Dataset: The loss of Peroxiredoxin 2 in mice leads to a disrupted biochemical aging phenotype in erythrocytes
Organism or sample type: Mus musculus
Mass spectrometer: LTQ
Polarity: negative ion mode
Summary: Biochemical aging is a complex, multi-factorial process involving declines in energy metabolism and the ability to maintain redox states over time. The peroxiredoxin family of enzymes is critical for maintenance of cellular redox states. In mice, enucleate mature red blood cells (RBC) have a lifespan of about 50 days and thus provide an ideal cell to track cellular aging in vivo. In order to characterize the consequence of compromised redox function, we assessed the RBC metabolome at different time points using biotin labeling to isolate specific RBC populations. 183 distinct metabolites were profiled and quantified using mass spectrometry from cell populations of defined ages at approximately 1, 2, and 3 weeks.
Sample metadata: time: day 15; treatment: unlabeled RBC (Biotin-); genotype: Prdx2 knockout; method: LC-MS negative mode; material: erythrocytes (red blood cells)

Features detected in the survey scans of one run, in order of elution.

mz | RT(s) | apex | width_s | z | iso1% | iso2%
298.4 | 3 | 9.6e2 | 3 | - | - | -
266.7 | 4 | 1.1e3 | 3 | - | - | -
351.4 | 5 | 1.2e3 | 4 | - | - | -
286.3 | 6 | 9.9e2 | 3 | - | - | -
120.4 | 7 | 5.5e3 | 6 | - | - | -
240.0 | 9 | 1.0e3 | 6 | - | - | -
252.7 | 10 | 1.2e3 | 3 | - | - | -
288.2 | 11 | 9.7e2 | 4 | - | - | -
351.0 | 11 | 1.7e3 | 3 | - | - | -
259.0 | 12 | 1.3e3 | 9 | - | - | -
120.4 | 14 | 4.1e3 | 15 | - | - | -
267.1 | 15 | 1.1e3 | 6 | - | - | -
252.2 | 15 | 1.1e3 | 8 | - | - | -
274.2 | 15 | 1.1e3 | 2 | - | - | -
156.2 | 16 | 1.9e3 | 21 | - | - | -
222.1 | 16 | 1.4e3 | 2 | - | - | -
316.5 | 16 | 2.1e3 | 12 | - | - | -
314.8 | 16 | 9.9e2 | 6 | - | - | -
244.1 | 19 | 1.1e3 | 5 | - | - | -
330.7 | 21 | 1.1e3 | 5 | - | - | -
350.8 | 22 | 1.1e3 | 11 | - | - | -
222.3 | 23 | 2.2e3 | 3 | - | - | -
295.0 | 26 | 1.2e3 | 5 | - | - | -
316.4 | 27 | 1.2e3 | 3 | - | - | -
328.2 | 28 | 9.7e2 | 6 | - | - | -
300.6 | 29 | 1.2e3 | 3 | - | - | -
246.0 | 29 | 1.2e3 | 13 | - | - | -
351.2 | 30 | 1.2e3 | 3 | - | - | -
295.1 | 32 | 9.8e2 | 4 | - | - | -
552.9 | 32 | 1.1e3 | 3 | - | - | -
169.1 | 33 | 9.9e3 | 5 | - | - | -
309.0 | 34 | 2.8e3 | 4 | - | - | -
796.2 | 34 | 2.2e3 | 3 | 1 | 32 | -
604.8 | 34 | 2.0e3 | 2 | - | - | -
450.8 | 34 | 1.0e4 | 2 | - | - | -
426.1 | 34 | 2.9e3 | 2 | - | - | -
422.1 | 34 | 2.9e3 | 3 | - | - | -
376.8 | 34 | 2.7e3 | 4 | - | - | -
483.1 | 34 | 2.2e3 | 2 | - | - | -
465.0 | 34 | 1.9e3 | 2 | - | - | -
333.6 | 34 | 1.5e3 | 2 | - | - | -
371.1 | 34 | 1.2e3 | 2 | - | - | -
173.1 | 35 | 9.4e3 | 4 | - | - | -
522.0 | 35 | 5.8e3 | 3 | - | - | -
579.1 | 35 | 3.1e3 | 2 | 1 | 24 | -
316.5 | 35 | 2.1e3 | 8 | - | - | -
432.9 | 35 | 1.7e3 | 2 | - | - | -
285.2 | 35 | 1.6e3 | 4 | - | - | -
397.1 | 35 | 1.1e3 | 3 | - | - | -
154.2 | 35 | 3.4e3 | 5 | - | - | -
271.1 | 35 | 2.3e3 | 4 | - | - | -
384.0 | 35 | 1.3e3 | 3 | - | - | -
628.5 | 35 | 1.2e3 | 2 | - | - | -
460.6 | 36 | 1.3e4 | 2 | - | - | -
338.1 | 36 | 7.8e3 | 2 | - | - | -
558.5 | 36 | 6.9e3 | 2 | - | - | -
402.9 | 36 | 4.8e3 | 4 | - | - | -
380.1 | 36 | 3.7e3 | 5 | - | - | -
356.2 | 36 | 3.1e3 | 3 | - | - | -
436.8 | 36 | 2.8e3 | 2 | - | - | -
349.1 | 36 | 2.6e3 | 3 | 1 | 36 | -
482.0 | 36 | 1.3e3 | 2 | - | - | -
582.7 | 36 | 1.1e4 | 2 | - | - | -
451.8 | 36 | 7.4e3 | 4 | - | - | -
680.4 | 36 | 6.6e3 | 2 | - | - | -
134.2 | 36 | 5.9e3 | 5 | - | - | -
306.7 | 36 | 4.0e3 | 3 | - | - | -
549.7 | 36 | 3.4e3 | 3 | 1 | 21 | -
210.1 | 36 | 2.8e3 | 4 | - | - | -
656.5 | 36 | 2.5e3 | 2 | - | - | -
284.2 | 36 | 2.3e3 | 6 | - | - | -
717.6 | 36 | 1.7e3 | 2 | - | - | -
300.1 | 36 | 1.6e3 | 2 | - | - | -
534.7 | 36 | 1.5e3 | 1 | - | - | -
748.5 | 36 | 1.2e3 | 2 | - | - | -
544.9 | 36 | 1.2e3 | 2 | - | - | -
827.3 | 36 | 1.1e3 | 3 | - | - | -
576.6 | 36 | 1.0e3 | 3 | - | - | -
103.2 | 37 | 1.2e4 | 3 | - | - | -
366.7 | 37 | 1.2e4 | 3 | - | - | -
464.6 | 37 | 1.2e4 | 2 | - | - | -
269.0 | 37 | 1.2e4 | 3 | - | - | -
454.8 | 37 | 7.9e3 | 3 | - | - | -
392.7 | 37 | 7.1e3 | 3 | - | - | -
294.9 | 37 | 6.9e3 | 4 | - | - | -
562.6 | 37 | 6.4e3 | 2 | 1 | 12 | -
683.7 | 37 | 5.2e3 | 3 | - | - | -
328.7 | 37 | 4.4e3 | 3 | - | - | -
402.2 | 37 | 4.2e3 | 4 | - | - | -
334.0 | 37 | 4.2e3 | 2 | - | - | -
781.7 | 37 | 3.4e3 | 1 | - | - | -
561.8 | 37 | 3.3e3 | 2 | - | - | -
584.7 | 37 | 2.9e3 | 1 | - | - | -
631.8 | 37 | 2.8e3 | 3 | 1 | 36 | -
404.1 | 37 | 2.6e3 | 4 | - | - | -
644.0 | 37 | 1.9e3 | 3 | - | - | -
296.4 | 37 | 1.6e3 | 4 | - | - | -
633.9 | 37 | 1.4e3 | 2 | - | - | -
510.6 | 37 | 1.4e3 | 3 | - | - | -
288.0 | 37 | 1.3e3 | 4 | - | - | -
638.6 | 37 | 1.2e3 | 3 | - | - | -
897.7 | 37 | 1.1e3 | 2 | - | - | -
701.5 | 37 | 7.7e3 | 1 | - | - | -
114.5 | 37 | 7.6e3 | 3 | - | - | -
660.3 | 37 | 4.5e3 | 2 | - | - | -
552.6 | 37 | 4.3e3 | 3 | - | - | -
431.8 | 37 | 4.3e3 | 2 | - | - | -
364.3 | 37 | 3.9e3 | 7 | - | - | -
588.5 | 37 | 3.7e3 | 1 | - | - | -
156.4 | 37 | 3.3e3 | 3 | - | - | -
778.2 | 37 | 2.7e3 | 3 | - | - | -
477.7 | 37 | 2.2e3 | 3 | - | - | -
782.4 | 37 | 2.0e3 | 3 | - | - | -
791.4 | 37 | 1.4e3 | 2 | - | - | -
778.8 | 37 | 1.4e3 | 2 | - | - | -
503.7 | 37 | 1.2e3 | 2 | - | - | -
315.2 | 37 | 1.1e3 | 4 | - | - | -
799.1 | 37 | 1.1e3 | 3 | - | - | -
252.6 | 37 | 1.2e4 | 2 | - | - | -
662.6 | 37 | 4.5e3 | 2 | - | - | -
427.1 | 37 | 1.9e3 | 4 | 1 | 29 | -
297.2 | 37 | 1.9e3 | 4 | - | - | -
604.8 | 37 | 1.6e3 | 2 | - | - | -
229.2 | 38 | 6.5e3 | 5 | - | - | -
228.1 | 38 | 2.6e3 | 6 | - | - | -
401.3 | 38 | 2.0e3 | 3 | - | - | -
414.8 | 38 | 1.2e3 | 3 | - | - | -
758.5 | 38 | 1.1e3 | 3 | - | - | -
131.2 | 38 | 1.2e4 | 7 | - | - | -
806.7 | 38 | 9.2e3 | 2 | 1 | 41 | -
710.8 | 38 | 8.6e3 | 3 | - | - | -
175.1 | 38 | 8.0e3 | 4 | - | - | -
238.0 | 38 | 6.3e3 | 2 | - | - | -
369.9 | 38 | 4.9e3 | 2 | - | - | -
128.2 | 38 | 4.5e3 | 3 | - | - | -
530.0 | 38 | 4.0e3 | 3 | - | - | -
100.1 | 39 | 1.0e4 | 3 | - | - | -
291.3 | 39 | 8.5e3 | 2 | - | - | -
191.0 | 39 | 8.0e3 | 2 | - | - | -
176.0 | 39 | 7.4e3 | 2 | - | - | -
342.7 | 39 | 6.1e3 | 2 | - | - | -
220.1 | 39 | 5.4e3 | 2 | - | - | -
323.0 | 39 | 5.2e3 | 2 | - | - | -
352.2 | 39 | 4.2e3 | 2 | - | - | -
490.8 | 39 | 3.9e3 | 4 | - | - | -
277.2 | 39 | 2.4e3 | 4 | - | - | -
237.1 | 39 | 2.3e3 | 4 | - | - | -
443.2 | 39 | 2.3e3 | 2 | - | - | -
399.4 | 39 | 2.2e3 | 3 | - | - | -
242.2 | 39 | 1.2e3 | 5 | - | - | -
329.0 | 39 | 1.3e4 | 3 | - | - | -
170.0 | 39 | 1.0e4 | 2 | - | - | -
148.1 | 39 | 9.1e3 | 3 | - | - | -
327.0 | 39 | 8.9e3 | 2 | - | - | -
359.9 | 39 | 6.8e3 | 2 | - | - | -
293.8 | 39 | 4.2e3 | 2 | - | - | -
383.0 | 40 | 9.0e3 | 1 | - | - | -
248.2 | 40 | 8.8e3 | 2 | - | - | -
253.8 | 40 | 5.8e3 | 2 | - | - | -
238.9 | 40 | 5.1e3 | 2 | - | - | -
333.1 | 40 | 4.2e3 | 2 | - | - | -
457.1 | 40 | 3.0e3 | 2 | - | - | -
204.0 | 40 | 1.2e4 | 1 | - | - | -
200.0 | 40 | 1.1e4 | 3 | - | - | -
181.1 | 40 | 7.9e3 | 4 | - | - | -
255.9 | 40 | 4.7e3 | 1 | - | - | -
524.6 | 40 | 1.3e4 | 3 | - | - | -
276.4 | 40 | 1.3e4 | 3 | - | - | -
374.6 | 40 | 1.1e4 | 2 | - | - | -
378.7 | 40 | 1.0e4 | 1 | - | - | -
358.6 | 40 | 8.6e3 | 4 | - | - | -
205.1 | 40 | 8.4e3 | 5 | - | - | -
316.1 | 41 | 1.3e4 | 3 | - | - | -
399.9 | 41 | 1.3e4 | 3 | - | - | -
362.2 | 41 | 1.3e4 | 2 | - | - | -
584.7 | 41 | 1.3e4 | 3 | - | - | -
608.1 | 41 | 1.3e4 | 2 | - | - | -
243.0 | 41 | 1.3e4 | 2 | - | - | -
431.7 | 41 | 1.3e4 | 4 | - | - | -
803.7 | 41 | 1.3e4 | 4 | - | - | -
419.8 | 41 | 1.2e4 | 2 | - | - | -
558.3 | 41 | 1.2e4 | 3 | - | - | -
476.7 | 41 | 1.2e4 | 5 | - | - | -
425.6 | 41 | 1.2e4 | 2 | - | - | -
559.6 | 41 | 1.2e4 | 4 | - | - | -
395.7 | 41 | 1.1e4 | 2 | - | - | -
376.2 | 41 | 1.1e4 | 6 | - | - | -
592.7 | 41 | 1.1e4 | 5 | - | - | -
644.4 | 41 | 1.1e4 | 5 | - | - | -
691.8 | 41 | 1.0e4 | 3 | - | - | -
690.6 | 41 | 9.1e3 | 2 | - | - | -
869.1 | 41 | 9.0e3 | 5 | - | - | -
838.9 | 41 | 6.5e3 | 2 | - | - | -
824.3 | 41 | 1.3e4 | 2 | - | - | -
616.6 | 41 | 1.3e4 | 5 | - | - | -
567.4 | 41 | 1.3e4 | 5 | - | - | -
584.1 | 41 | 1.3e4 | 4 | - | - | -
430.5 | 41 | 1.3e4 | 2 | - | - | -
669.5 | 41 | 1.3e4 | 3 | - | - | -
619.9 | 41 | 1.3e4 | 3 | - | - | -
